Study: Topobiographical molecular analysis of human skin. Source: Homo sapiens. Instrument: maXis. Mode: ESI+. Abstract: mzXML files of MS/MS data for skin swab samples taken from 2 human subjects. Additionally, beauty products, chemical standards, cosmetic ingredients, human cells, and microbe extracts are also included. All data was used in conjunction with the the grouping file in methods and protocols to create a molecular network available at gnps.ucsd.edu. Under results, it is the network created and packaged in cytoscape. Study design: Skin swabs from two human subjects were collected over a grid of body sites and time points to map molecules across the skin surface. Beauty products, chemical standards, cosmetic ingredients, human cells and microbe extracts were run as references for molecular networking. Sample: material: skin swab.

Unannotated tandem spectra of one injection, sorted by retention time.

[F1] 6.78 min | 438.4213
TOP (70-100%)	239.149 421.352
MID (10-30%)	133.085 240.152 422.354
LOW (0-10%)	177.112 195.124 221.138 271.262 423.357

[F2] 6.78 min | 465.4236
TOP (70-100%)	283.174
HIGH (30-70%)	133.086 177.112
MID (10-30%)	127.148 183.211 195.123 221.141 239.146 271.259 284.176

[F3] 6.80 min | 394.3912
TOP (70-100%)	195.123 377.326
MID (10-30%)	133.085 378.329
LOW (0-10%)	113.133 151.097 177.112 196.127 271.260 379.331

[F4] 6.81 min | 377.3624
TOP (70-100%)	195.122
HIGH (30-70%)	177.113
MID (10-30%)	133.086 134.088 196.126
LOW (0-10%)	127.147 135.101 151.097 271.256 272.298

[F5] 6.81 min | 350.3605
TOP (70-100%)	151.096
MID (10-30%)	133.085 152.100 333.301 334.303
LOW (0-10%)	113.130 127.154 183.207 227.236 230.152

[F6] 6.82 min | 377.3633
TOP (70-100%)	195.121
HIGH (30-70%)	133.086
MID (10-30%)	177.115
LOW (0-10%)	107.070 113.133 127.147 134.089 151.095 196.124 235.111

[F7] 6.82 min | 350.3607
TOP (70-100%)	151.096
MID (10-30%)	133.085 333.300 334.298
LOW (0-10%)	78.090 99.126 107.070 134.087 152.097 183.209

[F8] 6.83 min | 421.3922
TOP (70-100%)	239.148
HIGH (30-70%)	133.087 177.112
MID (10-30%)	107.083 127.146 195.121 240.152 271.259
LOW (0-10%)	183.217 186.084

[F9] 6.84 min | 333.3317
TOP (70-100%)	149.059
HIGH (30-70%)	105.032
MID (10-30%)	150.064 151.097
LOW (0-10%)	85.018 99.080 102.985 113.135 152.106 331.265

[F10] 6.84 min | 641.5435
TOP (70-100%)	459.280
HIGH (30-70%)	133.087 177.110 221.138 265.165 271.261 337.102 460.289
MID (10-30%)	283.170 315.285

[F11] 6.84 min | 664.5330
TOP (70-100%)	365.138 661.521 662.540
HIGH (30-70%)	133.083 161.125 244.122 296.972 371.165 452.192 662.611

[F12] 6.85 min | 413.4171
TOP (70-100%)	395.367
HIGH (30-70%)	396.368
MID (10-30%)	109.100 119.082 159.119 160.118 201.163 215.170 255.211 261.257

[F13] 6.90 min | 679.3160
TOP (70-100%)	337.102 365.136
HIGH (30-70%)	677.479
MID (10-30%)	338.106 366.138
LOW (0-10%)	322.112 339.106 365.034 367.134 383.189

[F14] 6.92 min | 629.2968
TOP (70-100%)	163.074 261.110 338.107
HIGH (30-70%)	105.029 127.993 191.086 243.169 429.216 575.239 627.389

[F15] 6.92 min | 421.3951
TOP (70-100%)	239.149
HIGH (30-70%)	133.085
MID (10-30%)	134.087 177.113 195.121 240.150
LOW (0-10%)	125.095 149.056 183.210 299.199

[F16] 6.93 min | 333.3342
TOP (70-100%)	149.060
HIGH (30-70%)	105.033
MID (10-30%)	150.062 151.096
LOW (0-10%)	149.136 185.154 216.969 253.160 303.178 315.123

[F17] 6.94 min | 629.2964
TOP (70-100%)	164.079 261.112 337.101 611.472
HIGH (30-70%)	114.108 146.092 163.076 187.151 365.125 391.681

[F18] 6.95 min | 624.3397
TOP (70-100%)	163.075
HIGH (30-70%)	337.102
MID (10-30%)	105.033 106.041 261.116 369.134 427.176 445.367 620.436 621.444

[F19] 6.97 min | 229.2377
TOP (70-100%)	149.059
HIGH (30-70%)	103.077 117.090 121.103 191.177
MID (10-30%)	89.061 109.098 125.095 131.087 159.138

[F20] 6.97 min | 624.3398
TOP (70-100%)	163.075
HIGH (30-70%)	105.034 221.115
MID (10-30%)	164.078
LOW (0-10%)	222.118 261.115 337.102 369.134 427.181 621.435

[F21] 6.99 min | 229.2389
TOP (70-100%)	103.076
HIGH (30-70%)	109.101 117.091 131.106 145.122
MID (10-30%)	95.084 121.101 135.117 149.058 173.154

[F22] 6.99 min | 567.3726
TOP (70-100%)	487.358
HIGH (30-70%)	488.363
MID (10-30%)	553.429
LOW (0-10%)	133.087 221.143 371.227 466.389 487.105 489.366 554.440

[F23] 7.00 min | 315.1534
TOP (70-100%)	149.059
MID (10-30%)	105.034 150.063
LOW (0-10%)	130.080 155.088 184.889 263.156 273.178 297.281 313.213

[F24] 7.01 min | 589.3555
TOP (70-100%)	142.941 327.202 569.374
HIGH (30-70%)	195.057 280.086 337.105 469.339 509.412 546.367 551.365

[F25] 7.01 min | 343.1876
TOP (70-100%)	163.076
HIGH (30-70%)	105.032
MID (10-30%)	164.076
LOW (0-10%)	106.038 127.073 191.143 221.221 284.131 301.146 302.144

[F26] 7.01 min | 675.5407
TOP (70-100%)	365.134
HIGH (30-70%)	337.104
MID (10-30%)	366.139
LOW (0-10%)	163.074 338.108 343.156 360.174 361.151 365.084 673.417

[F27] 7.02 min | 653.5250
TOP (70-100%)	337.104
MID (10-30%)	338.107
LOW (0-10%)	133.083 339.109 476.717 571.461 575.417 644.947 645.444 651.932

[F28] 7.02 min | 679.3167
TOP (70-100%)	337.105 365.136
MID (10-30%)	338.108 366.138 677.357
LOW (0-10%)	239.081 363.952 367.141 509.362 677.412

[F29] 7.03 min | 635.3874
TOP (70-100%)	633.326
MID (10-30%)	254.146 513.373 514.391 625.414 625.909 632.454
LOW (0-10%)	142.940 265.166 623.440

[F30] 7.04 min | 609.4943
TOP (70-100%)	531.389
HIGH (30-70%)	133.085 163.076 395.365 532.389 601.430
MID (10-30%)	396.369 526.430 600.921 603.401

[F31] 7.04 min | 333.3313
TOP (70-100%)	149.059
MID (10-30%)	105.035 106.037 150.064 151.095
LOW (0-10%)	111.120 133.100 183.209 299.681 317.178

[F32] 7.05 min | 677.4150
TOP (70-100%)	337.106 365.134
MID (10-30%)	338.111 366.139 557.402 558.405
LOW (0-10%)	239.082 265.099 575.421 675.466

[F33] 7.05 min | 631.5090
TOP (70-100%)	629.236
HIGH (30-70%)	261.109
MID (10-30%)	262.105 409.123 410.124 507.202 553.432
LOW (0-10%)	411.127 508.212 554.431

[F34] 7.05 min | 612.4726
TOP (70-100%)	395.368 609.432
HIGH (30-70%)	600.925 609.939 610.442
MID (10-30%)	337.103 396.372 397.373 531.383 601.424

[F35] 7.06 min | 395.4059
TOP (70-100%)	195.122 377.326
HIGH (30-70%)	133.100 145.101 147.116 159.116
MID (10-30%)	173.133 227.177 241.196 255.212

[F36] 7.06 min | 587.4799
TOP (70-100%)	578.908
HIGH (30-70%)	133.084 177.112 579.415
MID (10-30%)	166.084 221.135 261.112 377.218 581.885 585.937

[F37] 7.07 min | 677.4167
TOP (70-100%)	337.104 365.136
MID (10-30%)	338.104 366.138 557.401
LOW (0-10%)	367.141 507.121 539.941 657.498 675.466

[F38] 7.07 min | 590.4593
TOP (70-100%)	587.424 587.925
HIGH (30-70%)	133.085 578.909 588.427
MID (10-30%)	337.102 579.410 581.387 581.886 588.930

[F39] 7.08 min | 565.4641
TOP (70-100%)	556.896
HIGH (30-70%)	557.397
MID (10-30%)	102.065 124.080 133.087 177.111 458.782 557.902 559.375 559.872

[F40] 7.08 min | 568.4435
TOP (70-100%)	565.914
HIGH (30-70%)	565.410 566.410
MID (10-30%)	133.086 556.898 557.401 557.897 559.379 559.874 566.910

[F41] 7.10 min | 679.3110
TOP (70-100%)	365.137
HIGH (30-70%)	337.106
MID (10-30%)	338.107 366.137
LOW (0-10%)	273.182 286.721 324.095 367.146 523.814 677.446

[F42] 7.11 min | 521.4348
TOP (70-100%)	512.871 513.372
HIGH (30-70%)	515.354
MID (10-30%)	133.087 177.112 349.780 406.246 513.871 514.380 515.846

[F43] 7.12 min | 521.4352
TOP (70-100%)	512.871
HIGH (30-70%)	513.371 515.346
MID (10-30%)	133.087 513.871 515.850
LOW (0-10%)	177.108 289.167 330.239 406.249

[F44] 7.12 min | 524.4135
TOP (70-100%)	521.383 521.884
HIGH (30-70%)	512.867 513.372 513.873 515.345 515.847 522.384
MID (10-30%)	133.085 177.109

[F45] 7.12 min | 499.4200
TOP (70-100%)	490.858
HIGH (30-70%)	491.357 493.335 493.835
MID (10-30%)	133.085 177.111 329.299 392.745 421.194 491.860

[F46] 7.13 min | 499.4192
TOP (70-100%)	490.858
HIGH (30-70%)	491.359 493.335
MID (10-30%)	491.860 493.833
LOW (0-10%)	133.086 177.113 392.753 494.337 497.360

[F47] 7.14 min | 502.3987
TOP (70-100%)	490.858 491.359 493.336 499.370 499.871
HIGH (30-70%)	133.085 395.726 491.858 493.835 500.375

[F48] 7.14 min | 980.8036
TOP (70-100%)	109.102 134.091 152.077 177.116 684.416 684.479 728.465 938.040 963.685 964.674

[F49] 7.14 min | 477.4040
TOP (70-100%)	468.843 469.343
HIGH (30-70%)	471.322 471.821
MID (10-30%)	362.217 370.733 373.207 460.838 469.847 470.347

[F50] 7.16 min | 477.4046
TOP (70-100%)	468.845
HIGH (30-70%)	469.345
MID (10-30%)	133.085 362.224 370.737 469.845 471.323 471.824
LOW (0-10%)	262.125 373.211

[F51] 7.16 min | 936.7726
TOP (70-100%)	919.647
HIGH (30-70%)	211.070
MID (10-30%)	113.063 129.074 134.095 249.156 283.173 349.279 920.649 933.588

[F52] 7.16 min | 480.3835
TOP (70-100%)	468.844 471.322
HIGH (30-70%)	133.085 469.345 469.848 471.823 477.356 477.853 478.358
MID (10-30%)	370.728

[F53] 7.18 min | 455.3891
TOP (70-100%)	446.830 449.308
HIGH (30-70%)	447.333 449.808
MID (10-30%)	133.083 340.211 348.719 438.826 447.839
LOW (0-10%)	243.149

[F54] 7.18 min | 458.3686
TOP (70-100%)	449.307 449.809
HIGH (30-70%)	446.832 447.331
MID (10-30%)	177.113 352.251 447.835 450.311 455.345 455.846

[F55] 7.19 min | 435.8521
TOP (70-100%)	424.815 427.297 427.799
HIGH (30-70%)	133.087 329.185 425.316
MID (10-30%)	199.120 221.136 227.107 354.146

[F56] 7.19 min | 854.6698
TOP (70-100%)	850.637 851.642
HIGH (30-70%)	852.505
MID (10-30%)	161.060 167.106 257.137 322.247 515.271 849.915 852.641

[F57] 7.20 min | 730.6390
TOP (70-100%)	173.154 231.196
HIGH (30-70%)	115.111 174.162 175.135 337.108 713.540
MID (10-30%)	127.075 166.131 714.544

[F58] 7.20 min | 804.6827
TOP (70-100%)	311.187 787.577
HIGH (30-70%)	133.087 293.176 329.306 547.405 548.408 788.573 789.581
MID (10-30%)	221.138

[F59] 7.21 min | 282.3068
TOP (70-100%)	247.241 265.253
HIGH (30-70%)	111.117 114.090 135.117 243.232
MID (10-30%)	123.116 142.123 170.152 212.198

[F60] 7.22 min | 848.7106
TOP (70-100%)	831.598
HIGH (30-70%)	159.012 182.008 197.094 293.175 298.172 345.219 389.171 457.225 507.313
